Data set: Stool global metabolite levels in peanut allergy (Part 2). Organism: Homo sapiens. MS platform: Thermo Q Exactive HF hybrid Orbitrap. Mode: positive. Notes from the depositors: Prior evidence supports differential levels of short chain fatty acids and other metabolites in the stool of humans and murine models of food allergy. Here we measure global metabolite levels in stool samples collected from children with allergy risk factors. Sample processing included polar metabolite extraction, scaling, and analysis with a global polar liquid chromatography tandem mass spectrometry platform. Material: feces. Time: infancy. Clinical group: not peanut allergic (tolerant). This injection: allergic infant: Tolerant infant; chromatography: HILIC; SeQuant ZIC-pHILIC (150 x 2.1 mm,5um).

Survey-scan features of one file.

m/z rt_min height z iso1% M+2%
138.0915 17.03 3.3e8 1 10 -
121.0652 17.03 3.0e8 1 10 -
121.0894 17.07 1.6e6 1 7 -
93.0705 17.07 9.4e5 - - -
138.1212 17.11 1.7e6 - - -
138.0623 17.16 1.8e6 - - -
121.0413 17.16 1.7e6 - - -
121.0894 17.20 1.5e6 - - -
138.0632 17.20 1.0e6 - - -
189.1598 17.26 2.9e7 1 4 -
235.1810 17.26 1.7e6 - - -
138.1211 17.30 1.4e6 - - -
121.0891 17.30 1.4e6 1 11 -
138.0624 17.36 1.1e6 - - -
121.0419 17.36 9.6e5 - - -
121.0415 17.40 1.2e6 - - -
133.0974 17.57 5.4e7 - - -
116.0711 17.57 1.6e7 1 3 -
115.0871 17.61 3.9e6 - - -
134.1008 17.63 2.7e6 - - -
155.0795 17.63 2.1e6 - - -
177.0874 17.63 9.8e5 - - -
161.1287 18.16 4.0e6 - - -
128.9539 18.31 2.3e6 - - -
246.1815 18.77 3.6e6 1 3 -
112.0874 18.81 4.5e6 1 3 -
72.0816 18.92 4.6e6 1 4 -
104.1076 19.27 1.2e6 - - -
147.1130 19.31 5.4e7 1 7 1
130.0866 19.31 7.8e6 1 3 2
169.0952 19.31 3.4e6 1 2 -
155.1272 19.31 2.6e6 - - -
84.0815 19.33 2.0e6 1 4 -
132.1134 19.39 3.6e7 1 6 -
115.0870 19.39 7.2e6 1 2 -
98.0607 19.41 9.9e5 1 2 -
144.9824 20.06 9.3e5 - - -
100.1127 20.30 7.6e6 - - -
104.0712 20.30 1.4e6 - - -
139.0181 20.34 2.2e6 1 2 -
175.1193 20.37 2.5e7 1 6 -
188.1760 20.37 1.5e6 1 3 -
185.1275 20.39 1.5e7 1 0 -
103.1236 24.74 2.5e6 - - -
86.0972 24.74 1.9e6 - - -
168.9462 26.28 1.3e6 - - -
128.9538 26.32 5.1e6 1 0 -
72.0816 27.18 2.0e6 - - -
144.9276 27.34 1.3e6 - - -
84.9119 27.36 1.0e6 - - -
78.9564 27.62 1.5e6 - - -
160.9015 27.68 4.8e6 - - -
138.9196 27.72 2.0e6 - - -
94.9302 27.74 2.0e7 - - -
176.8755 27.74 1.6e7 1 0 22
96.9283 27.74 3.3e6 - - -
79.9905 27.74 1.2e6 - - -
250.0511 27.87 1.8e6 1 2 -
144.9277 28.31 1.1e6 1 1 3
